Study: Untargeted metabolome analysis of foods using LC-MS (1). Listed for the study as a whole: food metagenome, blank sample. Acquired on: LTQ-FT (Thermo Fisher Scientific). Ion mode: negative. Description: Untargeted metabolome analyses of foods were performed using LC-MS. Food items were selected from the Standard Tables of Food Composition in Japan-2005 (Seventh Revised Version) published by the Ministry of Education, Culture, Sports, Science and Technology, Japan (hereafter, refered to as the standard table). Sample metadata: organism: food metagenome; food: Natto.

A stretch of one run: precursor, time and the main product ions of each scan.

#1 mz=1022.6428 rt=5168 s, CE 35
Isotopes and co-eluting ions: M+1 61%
Peak: 339.3131, Intensity: 5
Peak: 452.4231, Intensity: 7
Peak: 680.5133, Intensity: 19
Peak: 776.4681, Intensity: 4
Peak: 794.4701, Intensity: 5
Peak: 986.1917, Intensity: 4
Peak: 986.7922, Intensity: 11
Peak: 1003.9469, Intensity: 10
Peak: 1004.6011, Intensity: 100

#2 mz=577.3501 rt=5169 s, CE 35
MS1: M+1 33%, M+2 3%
Peak: 273.1389, Intensity: 13
Peak: 285.3002, Intensity: 3
Peak: 291.1473, Intensity: 24
Peak: 292.2267, Intensity: 4
Peak: 333.1406, Intensity: 75
Peak: 334.2152, Intensity: 11
Peak: 396.3172, Intensity: 9
Peak: 541.3328, Intensity: 18
Peak: 542.4556, Intensity: 8
Peak: 559.3298, Intensity: 100
Peak: 560.4289, Intensity: 32

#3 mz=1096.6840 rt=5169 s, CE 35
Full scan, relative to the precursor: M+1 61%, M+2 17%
Peak: 333.2231, Intensity: 8
Peak: 559.2434, Intensity: 22
Peak: 577.4585, Intensity: 100
Peak: 591.4418, Intensity: 4
Peak: 995.5342, Intensity: 5
Peak: 1051.6591, Intensity: 5
Peak: 1052.7385, Intensity: 3
Peak: 1077.9380, Intensity: 6
Peak: 1078.5530, Intensity: 4

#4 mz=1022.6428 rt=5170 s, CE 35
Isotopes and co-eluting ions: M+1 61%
Peak: 339.2570, Intensity: 6
Peak: 452.3715, Intensity: 8
Peak: 680.5372, Intensity: 20
Peak: 681.5543, Intensity: 9
Peak: 776.4749, Intensity: 4
Peak: 794.5055, Intensity: 4
Peak: 986.6318, Intensity: 11
Peak: 987.6570, Intensity: 11
Peak: 1004.6282, Intensity: 100
Peak: 1005.6853, Intensity: 80

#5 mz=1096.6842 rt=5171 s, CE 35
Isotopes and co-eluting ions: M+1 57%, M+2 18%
Peak: 333.1548, Intensity: 7
Peak: 396.2562, Intensity: 4
Peak: 559.4293, Intensity: 10
Peak: 577.4436, Intensity: 100
Peak: 867.0106, Intensity: 5
Peak: 1078.6433, Intensity: 5

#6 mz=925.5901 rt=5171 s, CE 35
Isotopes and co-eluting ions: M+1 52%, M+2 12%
Peak: 696.5628, Intensity: 19
Peak: 794.4899, Intensity: 44
Peak: 907.5742, Intensity: 100

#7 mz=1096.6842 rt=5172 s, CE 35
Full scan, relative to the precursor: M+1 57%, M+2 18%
Peak: 504.5747, Intensity: 3
Peak: 559.8654, Intensity: 5
Peak: 560.6073, Intensity: 5
Peak: 577.3928, Intensity: 100
Peak: 578.5542, Intensity: 32
Peak: 1065.9238, Intensity: 4
Peak: 1079.6984, Intensity: 4

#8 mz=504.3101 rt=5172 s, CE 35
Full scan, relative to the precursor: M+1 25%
Peak: 279.2722, Intensity: 100
Peak: 280.2662, Intensity: 19

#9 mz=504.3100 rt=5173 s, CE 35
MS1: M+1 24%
Peak: 279.2758, Intensity: 100

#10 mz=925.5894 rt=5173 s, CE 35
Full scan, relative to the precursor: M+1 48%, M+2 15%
Peak: 696.5594, Intensity: 17
Peak: 794.4986, Intensity: 42
Peak: 889.5532, Intensity: 4
Peak: 907.5867, Intensity: 100

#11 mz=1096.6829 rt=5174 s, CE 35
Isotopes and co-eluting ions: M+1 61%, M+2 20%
Peak: 559.4094, Intensity: 15
Peak: 577.4228, Intensity: 100
Peak: 578.4826, Intensity: 9
Peak: 591.3545, Intensity: 4

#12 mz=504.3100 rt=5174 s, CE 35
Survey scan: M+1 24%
Peak: 279.2625, Intensity: 100
Peak: 280.2896, Intensity: 20

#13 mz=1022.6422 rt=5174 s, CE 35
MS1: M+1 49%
Peak: 339.2948, Intensity: 3
Peak: 452.3895, Intensity: 7
Peak: 453.3516, Intensity: 3
Peak: 680.5531, Intensity: 12
Peak: 681.5879, Intensity: 8
Peak: 694.5815, Intensity: 6
Peak: 695.6385, Intensity: 3
Peak: 794.5588, Intensity: 3
Peak: 795.6156, Intensity: 3
Peak: 986.6057, Intensity: 9
Peak: 987.6663, Intensity: 14
Peak: 1004.6147, Intensity: 77
Peak: 1005.6132, Intensity: 100

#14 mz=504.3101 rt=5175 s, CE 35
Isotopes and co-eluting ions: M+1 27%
Peak: 279.2415, Intensity: 100

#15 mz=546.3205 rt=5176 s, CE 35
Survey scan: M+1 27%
Peak: 266.1831, Intensity: 4
Peak: 279.2445, Intensity: 100

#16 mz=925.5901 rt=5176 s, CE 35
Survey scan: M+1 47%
Peak: 339.2804, Intensity: 3
Peak: 696.5665, Intensity: 18
Peak: 794.4734, Intensity: 52
Peak: 889.5754, Intensity: 3
Peak: 907.0788, Intensity: 6
Peak: 907.6959, Intensity: 100

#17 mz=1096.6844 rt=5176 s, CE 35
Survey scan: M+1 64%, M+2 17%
Peak: 333.1086, Intensity: 16
Peak: 334.2964, Intensity: 4
Peak: 504.7371, Intensity: 5
Peak: 541.4572, Intensity: 4
Peak: 559.4513, Intensity: 16
Peak: 560.3452, Intensity: 3
Peak: 577.3832, Intensity: 100
Peak: 578.4598, Intensity: 58
Peak: 871.7212, Intensity: 4
Peak: 899.9497, Intensity: 3
Peak: 1034.5447, Intensity: 3
Peak: 1052.4084, Intensity: 5
Peak: 1053.5533, Intensity: 7
Peak: 1061.4292, Intensity: 4

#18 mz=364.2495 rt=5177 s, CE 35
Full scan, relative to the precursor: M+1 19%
Peak: 290.2979, Intensity: 9
Peak: 302.3168, Intensity: 7
Peak: 316.3633, Intensity: 8
Peak: 334.2841, Intensity: 100

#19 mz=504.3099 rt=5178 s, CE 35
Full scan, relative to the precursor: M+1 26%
Peak: 279.2296, Intensity: 100

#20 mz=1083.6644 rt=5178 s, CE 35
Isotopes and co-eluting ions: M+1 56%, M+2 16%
Peak: 504.2621, Intensity: 8
Peak: 563.7185, Intensity: 37
Peak: 799.4823, Intensity: 31
Peak: 820.3406, Intensity: 16
Peak: 829.3859, Intensity: 20
Peak: 851.8075, Intensity: 16
Peak: 868.3752, Intensity: 11
Peak: 884.3003, Intensity: 28
Peak: 915.4170, Intensity: 23
Peak: 952.8047, Intensity: 30
Peak: 1001.8661, Intensity: 100
Peak: 1013.0258, Intensity: 11
Peak: 1019.5276, Intensity: 9
Peak: 1021.4307, Intensity: 8
Peak: 1039.6792, Intensity: 9
Peak: 1046.6062, Intensity: 51
Peak: 1052.6664, Intensity: 12
Peak: 1064.6240, Intensity: 76
Peak: 1065.6542, Intensity: 52

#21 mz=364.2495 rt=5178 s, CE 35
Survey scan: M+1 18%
Peak: 302.3365, Intensity: 6
Peak: 316.2674, Intensity: 7
Peak: 334.2873, Intensity: 100

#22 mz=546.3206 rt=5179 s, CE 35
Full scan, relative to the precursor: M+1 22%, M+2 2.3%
Peak: 279.2380, Intensity: 100

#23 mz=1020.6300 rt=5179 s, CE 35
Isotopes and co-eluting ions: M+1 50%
Peak: 452.4206, Intensity: 8
Peak: 470.3964, Intensity: 4
Peak: 678.4622, Intensity: 7
Peak: 776.5549, Intensity: 15
Peak: 794.5002, Intensity: 100
Peak: 812.5565, Intensity: 54
Peak: 984.6547, Intensity: 5
Peak: 1002.0822, Intensity: 6
Peak: 1002.7007, Intensity: 80

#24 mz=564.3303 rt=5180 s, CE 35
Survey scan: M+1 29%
Peak: 504.3179, Intensity: 100

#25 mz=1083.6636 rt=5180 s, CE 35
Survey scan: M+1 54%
Peak: 452.4158, Intensity: 67
Peak: 478.4158, Intensity: 33
Peak: 504.3580, Intensity: 44
Peak: 725.5088, Intensity: 68
Peak: 758.6682, Intensity: 36
Peak: 787.7100, Intensity: 29
Peak: 795.2650, Intensity: 13
Peak: 805.5271, Intensity: 42
Peak: 810.4535, Intensity: 37
Peak: 814.5439, Intensity: 100
Peak: 828.4740, Intensity: 25
Peak: 832.2567, Intensity: 22
Peak: 880.7386, Intensity: 55
Peak: 927.7510, Intensity: 54
Peak: 953.5024, Intensity: 40
Peak: 966.1172, Intensity: 12
Peak: 991.4998, Intensity: 14
Peak: 1000.5736, Intensity: 39
Peak: 1027.9163, Intensity: 34
Peak: 1064.6116, Intensity: 47
Peak: 1065.7690, Intensity: 71
Peak: 1068.8457, Intensity: 54

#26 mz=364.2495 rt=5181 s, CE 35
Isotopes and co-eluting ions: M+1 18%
Peak: 290.3567, Intensity: 8
Peak: 302.3724, Intensity: 6
Peak: 316.3770, Intensity: 7
Peak: 334.3057, Intensity: 100

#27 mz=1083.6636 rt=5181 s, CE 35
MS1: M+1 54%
Peak: 504.5828, Intensity: 21
Peak: 552.1355, Intensity: 10
Peak: 699.4475, Intensity: 12
Peak: 734.2847, Intensity: 26
Peak: 802.8232, Intensity: 18
Peak: 823.7965, Intensity: 100
Peak: 827.4766, Intensity: 12
Peak: 869.5242, Intensity: 12
Peak: 885.5286, Intensity: 14
Peak: 908.1632, Intensity: 14
Peak: 967.6326, Intensity: 20
Peak: 1002.8369, Intensity: 47
Peak: 1019.7310, Intensity: 17
Peak: 1020.6735, Intensity: 38
Peak: 1024.6219, Intensity: 13
Peak: 1040.0552, Intensity: 8
Peak: 1053.5579, Intensity: 45
Peak: 1066.1174, Intensity: 65
Peak: 1067.5273, Intensity: 27

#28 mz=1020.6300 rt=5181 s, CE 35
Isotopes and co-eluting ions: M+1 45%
Peak: 452.3405, Intensity: 8
Peak: 470.3353, Intensity: 3
Peak: 678.4767, Intensity: 6
Peak: 776.4460, Intensity: 13
Peak: 794.5292, Intensity: 100
Peak: 812.5220, Intensity: 49
Peak: 984.6100, Intensity: 6
Peak: 1002.5408, Intensity: 83

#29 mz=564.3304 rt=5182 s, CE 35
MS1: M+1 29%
Peak: 504.3583, Intensity: 100

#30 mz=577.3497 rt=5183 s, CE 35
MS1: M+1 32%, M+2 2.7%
Peak: 273.1215, Intensity: 15
Peak: 285.2753, Intensity: 4
Peak: 291.1462, Intensity: 28
Peak: 333.2471, Intensity: 83
Peak: 396.3380, Intensity: 7
Peak: 541.2997, Intensity: 21
Peak: 559.3428, Intensity: 100
